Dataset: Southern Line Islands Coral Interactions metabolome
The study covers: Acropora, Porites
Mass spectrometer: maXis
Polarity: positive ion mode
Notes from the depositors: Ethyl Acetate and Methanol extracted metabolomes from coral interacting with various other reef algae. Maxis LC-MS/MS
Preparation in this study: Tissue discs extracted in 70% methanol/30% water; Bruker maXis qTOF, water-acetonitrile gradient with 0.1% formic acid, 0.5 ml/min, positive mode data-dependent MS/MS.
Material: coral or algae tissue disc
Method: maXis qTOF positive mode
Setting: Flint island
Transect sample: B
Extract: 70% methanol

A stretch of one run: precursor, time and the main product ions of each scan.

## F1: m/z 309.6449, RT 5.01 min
Product m/z    Relative
-----------------------
    251.146         100
    294.927          90
    146.099          87
    139.037          79
    267.029          76
    197.069          75
    228.993          73
    239.992          71
    303.147          71
    240.087          70
    229.958          68
    179.100          65
    227.940          65
    289.160          63
    149.192          60
    269.922          60
    135.076          57
    253.107          57
    139.072          56
    248.935          56
    277.084          56
    250.130          52

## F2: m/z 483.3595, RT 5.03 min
Product m/z    Relative
-----------------------
    337.253         100
    412.282          72
    195.121          52
    172.979          51
    423.258          49
    340.045          48
     98.116          47
    315.206          47
    198.116          46
    226.123          46
    414.188          45
    336.940          42
    319.269          41
    266.831          40
    283.197          40
    341.162          40
    175.145          39
    325.268          39
    227.117          39
    227.150          39
    350.873          39
    227.180          38

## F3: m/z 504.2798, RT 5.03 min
Product m/z    Relative
-----------------------
    408.271         100
    369.876          92
    303.185          81
    354.873          75
    385.181          71
    386.847          71
    332.850          70
    257.135          67
    445.839          67
    419.214          65
    339.887          63
    389.215          63
    333.086          62
    390.257          59
    465.157          57
    486.243          57
    282.996          56
    406.853          54
    487.219          54
    275.047          49
    416.049          48
    179.073          46

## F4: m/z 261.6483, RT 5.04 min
Product m/z    Relative
-----------------------
    236.942         100
    244.936          76
    117.075          58
    193.088          55
    227.922          55
    208.956          52
    213.137          52
    226.923          52
    180.951          50
    182.986          50
    216.937          50
    106.072          48
    176.915          47
    200.938          46
    154.932          44
    172.116          44
    148.954          43
    153.977          41
    157.105          41
    196.115          41
    225.883          40
    147.113          39

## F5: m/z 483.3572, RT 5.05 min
Product m/z    Relative
-----------------------
    413.288         100
    412.285          96
    337.250          71
    224.128          64
    319.240          64
    213.125          62
    339.274          62
    358.361          57
    145.100          56
    279.215          55
    365.863          54
    448.073          54
    132.046          50
    191.144          50
    338.252          50
    239.175          49
    411.062          49
    430.313          49
    470.274          49
    264.162          48
    321.242          48
    402.852          48

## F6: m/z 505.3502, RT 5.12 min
Product m/z    Relative
-----------------------
    443.053         100
    368.931          84
    278.886          69
    434.444          66
    406.849          65
    151.033          62
    290.061          61
    331.221          58
    458.936          58
    486.297          58
    477.806          56
    229.915          55
    205.134          54
    359.915          54
    392.095          54
    417.073          52
    313.833          51
    336.841          51
    372.380          51
    373.214          51
    255.125          49
    395.072          49

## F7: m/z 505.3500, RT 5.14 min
Product m/z    Relative
-----------------------
    382.289         100
    117.088          90
    280.184          86
    292.176          86
    449.228          84
    237.105          80
    437.107          80
    469.250          80
    120.985          78
    309.147          78
    408.858          78
    486.516          78
    353.974          75
    133.087          73
    303.893          73
    305.167          71
    395.104          71
    472.271          71
     65.883          69
    445.734          69
    456.811          69
    503.511          69

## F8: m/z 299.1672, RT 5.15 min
Product m/z    Relative
-----------------------
    195.074         100
    190.017          98
    209.126          98
    263.092          96
    131.982          94
    107.086          92
    197.103          92
    238.115          92
    203.937          90
    214.126          90
    171.105          88
    208.031          88
    155.061          86
    156.094          86
    175.090          86
    278.142          86
    123.025          82
    187.919          82
    113.010          80
    152.013          80
    186.101          78
    200.172          78

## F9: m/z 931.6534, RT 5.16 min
Product m/z    Relative
-----------------------
    448.314         100
    430.298          97
    413.289          53
    449.305          40
    466.322          31
    467.329          30
    720.889          30
    800.576          28
    433.304          27
    722.697          27
    355.278          25
    450.315          23
    792.829          23
    412.288          22
    431.297          22
    269.128          22
    432.298          20
    686.995          20
    870.096          20
    466.368          18
    658.194          16
    417.122          14

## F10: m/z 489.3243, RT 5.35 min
Product m/z    Relative
-----------------------
    355.401         100
    428.206          98
    407.796          90
    219.095          83
    147.029          79
    413.252          79
    386.898          78
    410.861          78
    252.967          76
    407.362          74
    426.839          74
    208.160          72
    237.099          72
    256.120          71
    403.227          71
    116.982          67
    415.209          67
    320.985          66
    365.205          66
    406.278          66
    428.854          66
    324.819          64

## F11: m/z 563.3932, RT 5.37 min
Product m/z    Relative
-----------------------
    389.211         100
    154.064          92
    381.145          90
    407.929          87
    398.413          85
    500.878          83
    298.205          81
    386.913          81
    435.207          81
    104.108          79
    213.046          79
    247.123          79
    317.014          79
    500.135          77
    477.270          75
    335.177          73
    434.829          73
    220.932          71
    382.198          71
    150.991          69
    335.224          69
    471.846          67

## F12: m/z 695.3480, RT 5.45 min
Product m/z    Relative
-----------------------
    695.338         100
    509.508          49
    560.516          39
    167.101          37
    534.269          37
    556.762          31
    266.080          29
    135.048          27
    225.178          26
    288.896          26
    347.295          24
    445.301          24
    563.229          24
    332.849          24
    573.840          24
    368.186          23
    522.734          22
    569.154          21
    674.681          21
    631.064          19
    285.042          19
    577.034          17

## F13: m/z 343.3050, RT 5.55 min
Product m/z    Relative
-----------------------
    240.231         100
    241.237          38
    183.184          13
    123.078          12
    223.913          12
     95.084          11
    119.016          11
    323.153          10
    298.851          10
    210.891          10
    175.971           9
    286.981           9
    171.032           8
    299.895           8
    238.877           8
    335.152           8
    109.103           8
    196.988           8
    184.170           7
    205.093           7
    153.053           7
    230.943           7

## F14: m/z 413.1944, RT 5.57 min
Product m/z    Relative
-----------------------
    262.252         100
    322.993          43
    263.256          26
    384.052          24
    341.004          16
    280.264          13
    329.109          13
    245.230          12
    301.140          11
    281.264          11
    277.140          10
    356.397          10
    369.738          10
    356.141          10
    189.009          10
    227.048          10
    334.901           9
    246.229           9
    350.038           9
    301.362           9
    333.151           9
    236.208           9

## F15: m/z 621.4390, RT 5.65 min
Product m/z    Relative
-----------------------
    359.032         100
    409.329          97
    375.447          93
    300.188          84
    565.309          83
    415.180          78
    239.117          74
    391.181          71
    364.825          69
    496.399          69
    334.846          67
    564.774          67
    279.118          66
    213.125          64
    286.132          64
    404.403          64
    283.223          62
    431.143          62
    600.401          62
    394.874          59
    411.329          59
    583.401          59

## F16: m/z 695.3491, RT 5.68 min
Product m/z    Relative
-----------------------
    356.652         100
    356.152          95
    207.027          92
    351.243          75
    311.155          73
    454.071          73
    428.086          67
    161.021          63
    349.155          63
    420.290          63
    439.185          63
    261.226          58
    438.264          56
    594.752          56
    301.233          55
    520.838          55
    533.312          55
    366.659          52
    415.233          52
    201.079          50
    575.266          50
    650.185          50

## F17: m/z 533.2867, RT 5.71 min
Product m/z    Relative
-----------------------
    240.010         100
    249.227          98
    496.781          96
    177.081          92
    185.038          90
    531.317          90
    267.114          88
    187.995          80
     97.062          78
    223.027          78
    371.251          76
    263.112          74
    414.245          74
    455.128          74
    496.209          72
    319.159          70
    479.278          68
    290.943          66
    275.123          64
    357.055          64
    405.292          64
    498.730          64

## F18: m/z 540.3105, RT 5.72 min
Product m/z    Relative
-----------------------
    262.252         100
    288.156          26
    227.027          26
    203.100          25
    263.259          25
    395.480          22
    339.381          20
    242.279          18
    280.264          18
    316.862          18
    537.314          18
     94.076          18
    120.089          18
    231.097          17
    260.240          17
    437.432          17
    293.126          17
    127.038          16
    137.129          16
    412.375          16
    247.245          15
    377.888          15

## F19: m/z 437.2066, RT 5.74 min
Product m/z    Relative
-----------------------
    414.196         100
    236.089          93
    278.271          90
    268.169          88
    282.962          88
    148.076          83
    272.133          76
    284.827          76
    336.173          76
    195.099          74
    157.103          72
    159.959          71
    239.009          71
    280.274          69
    324.152          69
    198.996          67
    252.158          67
    217.124          66
    334.245          66
    396.886          66
    418.240          64
    209.111          62

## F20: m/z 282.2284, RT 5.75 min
Product m/z    Relative
-----------------------
    197.125         100
    224.145          93
    232.940          81
    137.100          76
    212.930          65
    186.897          64
    167.075          62
    252.907          58
     93.069          57
    170.132          57
    181.111          55
    182.074          55
    159.012          54
    175.921          53
    149.029          51
    211.130          51
    224.924          51
    121.101          50
    196.114          49
    224.123          49
    226.149          49
    167.000          47

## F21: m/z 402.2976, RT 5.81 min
Product m/z    Relative
-----------------------
    230.138         100
    174.073          56
    286.200          40
    342.259          27
    175.076          13
    116.070          12
    231.141          11
    102.060          10
    158.117          10
    287.203           9
    290.161           7
    184.010           6
    293.062           6
    298.050           5
    314.379           5
    211.211           5
    372.371           5
    336.147           5
    175.050           5
    216.110           5
    244.862           5
    312.174           5

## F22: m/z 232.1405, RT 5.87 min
Product m/z    Relative
-----------------------
    188.070         100
    160.076          94
    189.073          38
    175.098          34
    204.095          34
    203.091          33
    148.107          25
    183.929          24
    176.141          24
    115.050          22
    216.052          22
    111.051          21
    144.078          21
    161.086          21
    201.042          20
    219.035          20
    128.060          20
    203.119          20
    107.073          19
    171.123          19
    202.088          19
    194.068          18

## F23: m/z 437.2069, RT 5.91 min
Product m/z    Relative
-----------------------
    235.131         100
    363.162          72
    407.953          64
    252.107          62
    219.170          59
    338.271          59
    151.109          53
    275.995          52
    213.070          51
    257.019          50
    380.877          50
    234.903          49
    237.108          49
    109.103          48
    217.066          48
    233.150          48
    304.159          48
    338.161          48
    341.055          48
    171.099          47
    276.162          45
    279.205          45

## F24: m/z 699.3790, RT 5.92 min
Product m/z    Relative
-----------------------
    697.344         100
    437.195          32
    371.216          29
    330.088          28
    567.900          28
    159.127          27
    515.844          25
    225.145          25
    477.166          24
    480.899          24
    695.312          24
    191.113          23
    388.854          23
    137.130          23
    426.235          23
    224.122          22
    529.898          22
    117.092          22
    633.491          22
    594.782          21
    550.949          20
    359.243          19

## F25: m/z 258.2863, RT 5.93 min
Product m/z    Relative
-----------------------
    133.088         100
    198.921          87
    189.929          63
    187.101          58
    234.961          54
    245.044          53
    154.185          51
    182.986          51
    123.028          50
    191.116          50
    120.078          48
    240.170          48
    181.945          46
    155.920          43
    190.951          43
    105.068          42
    162.126          42
    184.970          42
    255.271          42
    136.921          41
    146.089          41
    178.985          41

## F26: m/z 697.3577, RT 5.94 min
Product m/z    Relative
-----------------------
    333.253         100
    358.666          93
    562.893          84
    358.157          80
    437.192          80
    470.818          80
    695.451          79
    430.231          77
    509.023          77
    567.924          77
    428.111          75
    472.244          75
    179.100          73
    358.937          71
    359.164          71
    477.271          71
    484.174          71
    692.551          71
    564.590          70
    178.121          68
    229.056          68
    568.494          68

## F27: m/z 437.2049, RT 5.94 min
Product m/z    Relative
-----------------------
    213.166         100
    332.744          98
    369.432          82
    256.892          77
    164.924          75
    342.814          75
    199.075          72
    402.960          72
    236.921          70
    205.127          67
    223.098          67
    193.196          66
    320.137          66
    177.002          64
    179.065          64
    228.048          64
    225.142          62
    245.047          62
    173.944          59
    434.228          59
    303.126          57
    244.928          56

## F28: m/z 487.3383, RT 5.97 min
Product m/z    Relative
-----------------------
    276.137         100
    213.843          85
    239.914          80
    332.410          77
    350.872          77
    439.136          74
    279.182          71
    223.104          70
    103.056          67
    308.007          67
    341.055          67
    368.878          67
    470.939          67
    361.204          65
    408.826          65
    445.381          64
    357.190          62
    282.069          61
    440.296          61
    197.013          58
    258.282          56
    413.265          56

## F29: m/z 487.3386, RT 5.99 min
Product m/z    Relative
-----------------------
    410.836         100
    475.234          63
    316.777          57
    428.863          56
    220.933          55
    149.024          54
    120.972          50
    308.920          50
    197.114          48
    212.046          48
    317.149          48
    435.839          48
    232.136          44
    479.805          43
    284.877          42
    465.105          42
    155.116          40
    171.115          40
    233.186          40
    350.891          40
    368.228          40
    384.744          40

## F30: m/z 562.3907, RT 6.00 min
Product m/z    Relative
-----------------------
    104.107         100
    132.099          86
    547.242          74
    505.221          63
    109.028          62
    331.732          57
    252.107          54
    415.842          54
    268.169          53
    295.149          53
    421.838          53
    304.070          51
    484.520          51
    519.331          51
    268.097          50
    279.155          49
    294.126          49
    307.187          49
    337.207          49
    362.885          49
    503.457          49
    287.082          47
